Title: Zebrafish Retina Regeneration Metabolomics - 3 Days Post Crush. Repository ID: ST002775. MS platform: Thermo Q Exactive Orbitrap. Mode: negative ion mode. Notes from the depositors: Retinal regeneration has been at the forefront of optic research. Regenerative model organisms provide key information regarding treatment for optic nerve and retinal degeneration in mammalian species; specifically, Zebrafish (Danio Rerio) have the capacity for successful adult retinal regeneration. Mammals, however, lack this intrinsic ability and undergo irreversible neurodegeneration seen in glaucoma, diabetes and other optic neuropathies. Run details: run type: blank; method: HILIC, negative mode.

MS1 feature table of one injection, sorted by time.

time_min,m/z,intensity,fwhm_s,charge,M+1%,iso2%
10.10,160.943,1.9e4,8,-,-,-
10.11,178.062,1.1e5,280,-,-,-
10.11,135.056,4.4e4,166,-,-,-
10.11,147.029,4.2e4,5,-,-,-
10.11,417.323,2.8e4,31,-,-,-
10.11,171.027,2.7e4,9,-,-,-
10.11,269.213,2.5e4,22,-,-,-
10.11,147.056,2.3e4,13,-,-,-
10.11,270.899,2.3e4,17,-,-,-
10.11,116.071,2.2e4,5,-,-,-
10.11,275.881,2.1e4,16,-,-,-
10.13,176.950,3.7e4,97,-,-,-
10.13,473.284,3.4e4,177,-,-,-
10.13,176.970,2.9e4,93,-,-,-
10.13,136.936,2.8e4,26,-,-,-
10.13,78.918,2.7e4,22,-,-,-
10.13,312.850,2.1e4,8,-,-,-
10.15,398.983,8.1e4,74,-,-,-
10.15,177.903,3.6e4,163,-,-,-
10.15,369.872,2.6e4,34,-,-,-
10.17,237.975,1.0e5,189,-,-,-
10.17,211.919,5.0e4,215,-,-,-
10.18,122.035,1.8e5,329,-,-,-
10.18,142.040,4.7e4,173,-,-,-
10.18,147.029,4.5e4,8,-,-,-
10.18,160.051,3.5e4,187,-,-,-
10.18,278.001,3.1e4,23,-,-,-
10.18,118.029,2.5e4,10,-,-,-
10.18,179.071,2.2e4,14,-,-,-
10.20,254.962,1.1e5,6,-,-,-
10.20,157.061,3.6e4,208,-,-,-
10.20,317.983,2.5e4,16,-,-,-
10.20,373.898,2.4e4,14,-,-,-
10.20,151.061,2.0e4,14,-,-,-
10.20,158.072,2.0e4,9,-,-,-
10.22,288.899,1.4e5,341,-,-,-
10.22,430.836,2.9e4,51,-,-,-
10.22,144.074,2.3e4,20,-,-,-
10.24,221.958,1.5e5,133,-,-,-
10.24,435.948,1.0e5,144,-,-,-
